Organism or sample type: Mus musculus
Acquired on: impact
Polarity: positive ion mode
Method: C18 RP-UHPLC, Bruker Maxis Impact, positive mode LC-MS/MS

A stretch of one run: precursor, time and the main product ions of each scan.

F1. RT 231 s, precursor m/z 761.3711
    Peak m/z           RA
=========================
    120.0770          376
    159.1079          355
    212.1328          233
    226.1117          238
    269.0988          453
    278.1418          232
    295.1311          419
    296.1508          240
    323.1620          583
    380.1609          501
    392.1814          999
    395.2163          274
    397.1535          411
    410.1912          493
    485.2265          518
    485.7266          275
    526.2540          239
    533.7519          241
    623.7925          235
    632.7987          245
    640.3472          500
    673.3222          515
    682.3304          508
    682.8328          417
    747.8490          527
    748.3495          420
    748.8514          267
    759.3139          270

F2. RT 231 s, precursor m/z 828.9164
    Peak m/z           RA
=========================
    136.0712          350
    155.0778           60
    181.0915          133
    183.1446           47
    199.1012           76
    227.0960          203
    243.1261           57
    261.1334           53
    268.1582           57
    275.0947           38
    283.1353          174
    284.1362           41
    292.1206          117
    311.1294          211
    340.1779           39
    341.1724           41
    349.1412           62
    358.1864          999
    359.1895          142
    390.1540           48
    474.1891           50
    489.2554           45
    521.2447          225
    522.2490           44
    683.3568           45
    772.3768          136
    773.3772           59
    828.9155          156

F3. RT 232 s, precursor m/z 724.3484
    Peak m/z           RA
=========================
     86.0943          207
    120.0769          115
    132.0971          172
    169.1283          542
    187.1384          187
    197.1224          493
    198.0813          118
    215.1325          248
    216.0914          169
    217.1272          121
    233.1425          999
    234.1452          142
    245.1206          143
    285.1100          166
    326.1614          699
    327.1629          220
    328.1571          144
    346.1662          148
    457.1948          147
    475.2048          234
    542.7351          269
    543.2369          205
    551.7406          170
    552.2418          139
    570.2744          205
    658.8036          139
    659.3032          136
    671.3204          171

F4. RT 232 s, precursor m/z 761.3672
    Peak m/z           RA
=========================
    120.0766          378
    159.1073          368
    212.1317          245
    269.0971          471
    278.1408          257
    295.1300          430
    296.1501          261
    323.1604          629
    363.1648          246
    380.1593          524
    392.1794          999
    393.1826          237
    395.2167          292
    397.1516          419
    410.1901          490
    485.2234          549
    485.7251          304
    533.7487          259
    623.7897          240
    632.7959          260
    640.3451          495
    673.3185          525
    682.3276          478
    682.8290          383
    747.8461          465
    748.3475          399
    748.8455          237
    759.3105          296

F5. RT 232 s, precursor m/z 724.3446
    Peak m/z           RA
=========================
     86.0938          279
    120.0765          144
    132.0973          155
    136.0710          189
    169.1272          556
    187.1378          206
    197.1218          519
    198.0798          131
    215.1314          318
    216.0906          151
    217.1264          165
    233.1417          999
    234.1446          143
    245.1203          172
    285.1111          175
    326.1598          677
    327.1617          178
    328.1569          130
    346.1652          167
    391.6780          124
    457.1931          151
    475.2009          229
    542.7332          267
    543.2372          166
    551.7384          185
    570.2719          209
    658.8015          130
    671.3174          156

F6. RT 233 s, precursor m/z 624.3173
    Peak m/z           RA
=========================
    110.0676           22
    116.0666           45
    171.0701           21
    189.0799           25
    201.1158           45
    217.0739           46
    475.9768           22
    477.9725           37
    539.9877          104
    557.9977           36
    622.0079          999

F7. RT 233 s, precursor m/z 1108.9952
    Peak m/z           RA
=========================
    183.1429          134
    184.1017           49
    211.1367          195
    212.0956          320
    309.1450           47
    316.1392           73
    318.1704           63
    413.1891           58
    415.2202          759
    416.2233          186
    422.2261          102
    527.2285           93
    546.2564           84
    624.2783           53
    737.3584           81
    845.3825          136
    845.8839          112
    846.3840           55
    950.9271          509
    951.4288          451
    951.9300          252
    952.4310          120
    952.9314           47
   1006.4532           62
   1006.9518           56
   1007.4617           70
   1007.9642           50
   1108.9960          999

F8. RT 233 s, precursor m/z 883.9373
    Peak m/z           RA
=========================
     86.0933          101
    120.0774          112
    136.0711          207
    147.0731          143
    173.1235          180
    183.1425          118
    201.1166          745
    202.1191          154
    212.0959          136
    217.1269          150
    219.1031          130
    229.1466          532
    230.1044          144
    235.1365          105
    244.1209          999
    245.1206          253
    245.1778          132
    261.1129          100
    299.1247          140
    300.1816          706
    301.1842          125
    317.1347          110
    350.1577           95
    412.2009          105
    652.3256          151
    652.8206          116
    880.8517          175
    883.9402          225

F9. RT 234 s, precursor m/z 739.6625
    Peak m/z           RA
=========================
     70.0632           66
     86.0936          135
    129.0969           48
    146.0545          125
    159.0862          155
    167.0753           76
    175.0642           59
    183.1421          300
    184.1009           96
    188.0631          999
    189.0669          122
    203.0586          129
    205.0892          412
    211.1367          187
    212.0947          505
    213.0998           56
    309.1442           78
    316.1389           75
    318.1685           99
    325.1742           47
    394.2301           50
    413.1866           43
    415.2180          213
    416.2210           59
    422.2235           88
    527.2274           46
    669.2957           47
    678.2969           52

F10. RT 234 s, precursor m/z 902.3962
    Peak m/z           RA
=========================
    120.0760          125
    136.0701           56
    199.0999           61
    207.1048           91
    227.0941          200
    228.0966           21
    235.0987          338
    236.1016           44
    243.1244           47
    261.1322           42
    283.1335           71
    311.1270           30
    337.1414           41
    340.1736           34
    358.1839          999
    359.1869          194
    360.1891           27
    382.1620          473
    383.1649          117
    390.1519           24
    517.2253           62
    518.2281           22
    521.2412          185
    522.2442           54
    545.2188           86
    546.2212           32
    668.3039           25
    902.3953          115

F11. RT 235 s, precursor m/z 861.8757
    Peak m/z           RA
=========================
     70.0633           40
    120.0757           40
    136.0703          195
    157.0909          108
    166.0799           56
    183.1419           50
    185.0848          226
    211.1362           36
    253.1084          157
    268.1549           46
    299.1277          412
    300.1313           74
    327.1217          526
    328.1248           99
    332.1479           44
    350.1580          999
    351.1609          195
    369.1994           60
    421.1924           83
    426.1860          138
    427.1898           39
    479.2432           35
    497.2532           89
    523.2367           31
    637.2590           29
    660.3107           60
    761.3522           32
    794.3780           33

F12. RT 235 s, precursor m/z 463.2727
    Peak m/z           RA
=========================
     86.0932          229
    120.0755          999
    121.0790           98
    132.0959           38
    191.1098          779
    192.1127          106
    219.1033          307
    220.1065           45
    233.1546           95
    245.1754          170
    246.1783           25
    261.1485           30
    332.1821           22

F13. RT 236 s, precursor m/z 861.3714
    Peak m/z           RA
=========================
     70.0630           41
    120.0760           44
    136.0696          201
    157.0903          117
    166.0793           54
    183.1416           56
    185.0842          233
    211.1354           41
    253.1076          172
    268.1548           49
    299.1263          420
    300.1297           83
    327.1204          543
    328.1234          106
    332.1471           51
    350.1562          999
    351.1596          221
    352.1622           35
    369.1981           62
    421.1905           86
    426.1846          141
    427.1881           43
    479.2405           33
    497.2513           96
    523.2329           34
    660.3074           63
    761.3497           29
    794.3757           33

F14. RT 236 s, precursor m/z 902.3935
    Peak m/z           RA
=========================
    120.0757          145
    136.0699           70
    199.0992           72
    207.1046          112
    227.0928          198
    228.0958           24
    235.0979          375
    236.1006           46
    243.1234           49
    261.1304           42
    283.1326           71
    311.1264           32
    337.1411           43
    340.1725           30
    358.1825          999
    359.1852          192
    360.1887           28
    382.1602          448
    383.1632          105
    390.1509           27
    517.2225           53
    521.2395          185
    522.2412           50
    545.2175           77
    546.2198           27
    640.3408           29
    668.3027           24
    902.3920           96

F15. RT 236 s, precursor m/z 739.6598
    Peak m/z           RA
=========================
     70.0631           65
    120.0756           74
    129.0968           45
    166.0791           92
    167.0747           78
    183.1414           46
    185.0842          142
    188.0626          131
    205.0888           49
    209.0829           56
    212.0943           70
    217.1246          243
    226.1456          229
    233.0853          242
    245.1175          136
    261.0783          104
    263.1278          999
    264.1310          159
    326.1580           69
    374.1548           44
    389.2019           81
    415.2162           44
    588.2795           63
    610.7961          108
    611.2974           59
    633.3144           79
    714.3521          157
    715.3584           62

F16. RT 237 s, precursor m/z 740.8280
    Peak m/z           RA
=========================
     70.0629           74
    120.0751           68
    129.0959           43
    166.0780           90
    167.0740           76
    181.0886           40
    185.0832          137
    209.0826           63
    217.1237          248
    218.1267           41
    219.1370           48
    226.1443          238
    233.0842          232
    245.1167          127
    261.0776           96
    263.1267          999
    264.1298          169
    326.1559           86
    374.1533           50
    389.1995           87
    489.2120           41
    585.3126           37
    588.2764           53
    610.7934           88
    611.2955           75
    633.3105           74
    714.3483          131
    715.3533           56

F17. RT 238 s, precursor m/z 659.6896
    Peak m/z           RA
=========================
     86.0929          149
    101.0665          160
    129.0961          847
    130.0586          302
    132.0953           98
    159.0840          999
    160.0871           99
    183.1042           90
    200.1299          293
    204.1036          101
    231.1591          208
    242.1384          105
    298.1043          198
    315.1306          212
    425.7290          116
    439.7262          524
    440.2279          261
    496.2653          284
    496.7668          163
    539.2870          223
    539.7888          175
    595.8256          271
    596.3282          200
    596.8305           93
    616.8322          131
    617.3339           95
    652.3651          157
    652.8676          158

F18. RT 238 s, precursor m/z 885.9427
    Peak m/z           RA
=========================
    101.0662          275
    120.0744          421
    136.0690          711
    217.1231          218
    219.1403          481
    247.1326          590
    249.1485          999
    258.1312          238
    277.1419          520
    292.1146          329
    351.1850          381
    379.1798          263
    405.1958          401
    460.7273          261
    461.2257          259
    462.2143          314
    478.2442          293
    496.2433          380
    496.7455          297
    619.3061          351
    619.8088          228
    654.8369          239
    676.3322          293
    747.3788          340
    747.8728          226
    772.3646          945
    773.3654          287
    885.9433          768

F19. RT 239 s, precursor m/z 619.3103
    Peak m/z           RA
=========================
    120.0758          863
    121.0789           83
    141.0962          107
    169.0901          145
    199.0999          117
    204.1261          164
    217.1248          337
    219.1403          999
    220.1433          165
    227.0935          422
    245.1185          214
    247.1341          568
    248.1372          101
    298.1624           62
    318.1686           84
    326.1584          361
    327.1615           63
    338.6734           62
    351.1889          272
    374.1565           92
    445.2272           84
    450.2536          133
    460.7293          152
    461.2310          102
    471.2054           80
    473.2207          117
    496.2465           96
    496.7481           68

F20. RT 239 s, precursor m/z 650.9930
    Peak m/z           RA
=========================
     70.0633           71
    120.0758          999
    121.0793           97
    129.0967          131
    141.0963          131
    169.0904          206
    186.1163           74
    199.0997          167
    217.1248          330
    218.1277           58
    219.1404          873
    220.1433          141
    227.0935          384
    240.1247           61
    243.1243           51
    244.0826           57
    245.1184          169
    247.1342          432
    248.1376           76
    316.1520           54
    318.1686           63
    326.1583          203
    333.1795           45
    374.1568           57
    462.2174           46
    473.2208           60
    544.9379           44
    545.2724           49

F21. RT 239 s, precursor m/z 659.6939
    Peak m/z           RA
=========================
     84.0414          107
     86.0932          178
    101.0669          195
    129.0967          919
    130.0601          280
    132.0961          100
    159.0853          999
    160.0889          112
    183.1051          105
    200.1309          320
    204.1040          108
    231.1623          200
    242.1413          110
    298.1073          221
    315.1318          209
    425.7307          111
    439.7287          505
    440.2303          229
    496.2686          253
    496.7710          167
    539.2914          226
    539.7917          196
    552.8092          108
    595.8296          242
    596.3286          195
    616.8384          127
    652.3682          167
    652.8723          119

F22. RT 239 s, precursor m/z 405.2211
    Peak m/z           RA
=========================
     70.0633           91
     86.0935          184
    112.0828          123
    113.1029           84
    115.0839           85
    120.0753          999
    121.0787           76
    138.0857           72
    141.0967          365
    155.1118          178
    166.0791          219
    169.0909          103
    183.1046          123
    183.1291           95
    185.0954           73
    199.1003           63
    200.1319          345
    217.1257           96
    227.0948           77
    253.1554          443
    254.1583           68
    259.1458          249
    270.1820          115
    288.1915           87
    305.1486          109
    313.1410          130
    322.1738          162
    353.1943           62

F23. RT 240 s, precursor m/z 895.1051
    Peak m/z           RA
=========================
    120.0794          163
    159.1107          161
    187.1048          129
    212.1363          143
    226.1157          132
    231.1668          119
    295.1367          185
    296.1557          113
    313.1469          112
    323.1673          403
    392.1885          616
    393.1909          139
    395.2227          214
    410.1982          384
    491.2547          314
    509.2652          113
    526.2639          227
    543.3058          174
    580.7485          142
    601.3273          238
    640.3584          999
    641.3608          339
    673.3289          173
    685.8155          194
    686.3183          171
    798.3254          110
    882.9241          189
    883.4262          191

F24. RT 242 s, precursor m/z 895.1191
    Peak m/z           RA
=========================
    120.0807          188
    159.1127          165
    187.1082          129
    212.1394          143
    226.1185          150
    278.1515          125
    295.1405          192
    296.1612          159
    313.1522          131
    323.1720          428
    392.1942          661
    393.1978          158
    395.2304          232
    410.2040          415
    491.2625          323
    526.2715          217
    543.3137          167
    580.7587          177
    601.3358          972
    602.3395          214
    640.3683          999
    641.3705          344
    673.3386          155
    685.8258          210
    686.3289          146
    798.3409          130
    882.9374          199
    883.4409          196

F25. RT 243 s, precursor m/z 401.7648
    Peak m/z           RA
=========================
     70.0664          137
     86.0970          115
    110.0715          728
    111.0756           34
    132.1016           53
    138.0663           78
    166.0591           46
    178.1341          300
    179.1369           37
    183.1502          245
    206.1284           70
    207.1267           33
    211.1442          159
    223.1555          940
    224.1570          132
    229.1559           64
    234.1237           70
    235.1157           27
    251.1508          999
    252.1546          172
    261.1381           29
    319.2123           38
    324.2292           32
    330.1953           73
    331.1990           31
    348.2046           58
    364.2347           74
    376.1980           69

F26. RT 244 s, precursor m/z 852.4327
    Peak m/z           RA
=========================
    120.0812          253
    159.1133          252
    212.1390          158
    226.1195          254
    231.1703          176
    278.1517          207
    295.1403          259
    296.1621          259
    313.1509          185
    323.1733          605
    392.1938          999
    393.1984          195
    395.2307          330
    410.2041          421
    411.2065          158
    491.2629          259
    516.7261          332
    517.2290          168
    526.2726          258
    621.7964          394
    622.2976          244
    640.3684          748
    641.3723          310
    670.2783          257
    673.3423          226
    769.3751          250
    818.9077          323
    819.4099          231

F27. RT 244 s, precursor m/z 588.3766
    Peak m/z           RA
=========================
     86.0973           32
    120.0806           60
    183.1492          111
    199.1804           29
    211.1446          128
    217.1337          145
    227.1753           22
    231.1705           35
    245.1289          209
    246.1312           38
    324.2301           42
    343.1660          999
    344.1696          170
    358.2138          122
    359.2170           24
    441.3085           44
    466.2360           84
    467.2399           73
    471.2973           40
    588.3770           70

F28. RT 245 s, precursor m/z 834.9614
    Peak m/z           RA
=========================
    120.0814           72
    136.0757          752
    137.0798           76
    169.1336          275
    181.0975          464
    197.1289          217
    229.1550          635
    230.1577           91
    258.1093          124
    264.1338           87
    275.1039          170
    280.1660           73
    292.1299          999
    293.1328          188
    310.2147           95
    404.1460           62
    421.1731          641
    422.1763          143
    617.2937          119
    624.8790          325
    625.3809          221
    625.8820           98
    686.4005          100
    689.4001          112
    689.9077           70
    730.3812          127
    731.3863           60
    834.9607          625

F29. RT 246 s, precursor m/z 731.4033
    Peak m/z           RA
=========================
     86.0966           46
    101.0706           44
    110.0714           81
    116.0710          163
    183.1495           84
    187.1443          999
    188.1475          126
    211.1448          120
    215.1396          357
    216.1419           55
    217.0818           68
    229.1560           51
    251.1522           75
    316.1533           49
    316.1852           68
    326.2069           72
    365.1943           46
    413.2040           42
    431.2136           78
    494.2386           66
    593.3095           34
    607.3203           76
    608.3232           39
    672.3217           38
    673.8685           35
    674.3692           45
    708.3345           36
    731.4044           32

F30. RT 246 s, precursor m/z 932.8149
    Peak m/z           RA
=========================
    120.0813          189
    159.1133          121
    187.1082          150
    212.1400          177
    226.1198          215
    295.1400          170
    296.1629          136
    313.1523          126
    323.1727          488
    358.1729          211
    382.2087          118
    392.1942          592
    393.1962          133
    395.2289          194
    410.2046          348
    463.2689          110
    491.2622          320
    509.2723          120
    526.2733          231
    543.3149          170
    637.3022          173
    637.8029          118
    640.3682          999
    641.3707          344
    673.3367          193
    742.3699          258
    742.8715          170
    911.4233          122
